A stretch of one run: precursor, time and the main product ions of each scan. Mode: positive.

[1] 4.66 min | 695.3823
HIGH (> 20 %): 695.3815 | MID (5–20 %): 89.0581 133.0831 | LOW (≤ 5 %): 177.1114 395.1941 525.2875 622.0220 669.3774 693.3120 693.3880

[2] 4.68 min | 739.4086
HIGH (> 20 %): 739.4080 | MID (5–20 %): 133.0853 | LOW (≤ 5 %): 89.0587 166.0873 177.1110 670.3566 737.3774

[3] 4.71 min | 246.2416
HIGH (> 20 %): 228.2322 246.2412 | MID (5–20 %): 88.0727 102.0884 106.0852 184.0028 189.0157 207.0310 | LOW (≤ 5 %): 70.0632 244.2046

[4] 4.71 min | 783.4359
HIGH (> 20 %): 783.4366 | LOW (≤ 5 %): 215.1260 216.1288 622.0291 781.4496

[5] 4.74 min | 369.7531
HIGH (> 20 %): 123.1144 229.1423 | MID (5–20 %): 129.0543 140.1409 230.1497 | LOW (≤ 5 %): 229.9222

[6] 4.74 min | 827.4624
HIGH (> 20 %): 827.4621 | LOW (≤ 5 %): 215.1257 534.7829

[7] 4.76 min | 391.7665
HIGH (> 20 %): 123.1148 229.1418 | MID (5–20 %): 89.0588 95.0837 140.1407 185.1438 211.1304 230.1447 389.1562 | LOW (≤ 5 %): 81.0693 98.9868 200.0260 269.0867

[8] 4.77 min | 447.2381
HIGH (> 20 %): 215.1276 447.2373 | MID (5–20 %): 89.0573 125.0938 152.0579 251.0822

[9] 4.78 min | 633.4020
HIGH (> 20 %): 633.4046 | MID (5–20 %): 89.0601 137.1311 168.1732 199.1294 284.1619 448.2227 449.2068 | LOW (≤ 5 %): 133.0867 243.1549

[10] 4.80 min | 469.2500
HIGH (> 20 %): 215.1270 469.2497 | MID (5–20 %): 89.0580 137.1310 148.0371 149.0206 284.1622 339.1899 | LOW (≤ 5 %): 95.0858 160.0381 165.0606 166.0516 251.0765

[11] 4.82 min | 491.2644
HIGH (> 20 %): 491.2645 | MID (5–20 %): 97.1014 197.1156 215.1251 233.0713 265.0782 | LOW (≤ 5 %): 89.0567 125.0940 185.1158 199.1312 397.1938 406.2318 427.2405

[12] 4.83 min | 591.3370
HIGH (> 20 %): 591.3354 | MID (5–20 %): 199.1317 | LOW (≤ 5 %): 73.0278 89.0599 155.0961 588.3340

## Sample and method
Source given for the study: Marine Sediment
Instrument: impact
Material: marine reef sediment
Extract: 50% methanol
Method: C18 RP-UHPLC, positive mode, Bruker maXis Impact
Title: SEED Sediment Samples Dec 2018
Keywords: Marine Sediment, Reef, Soil
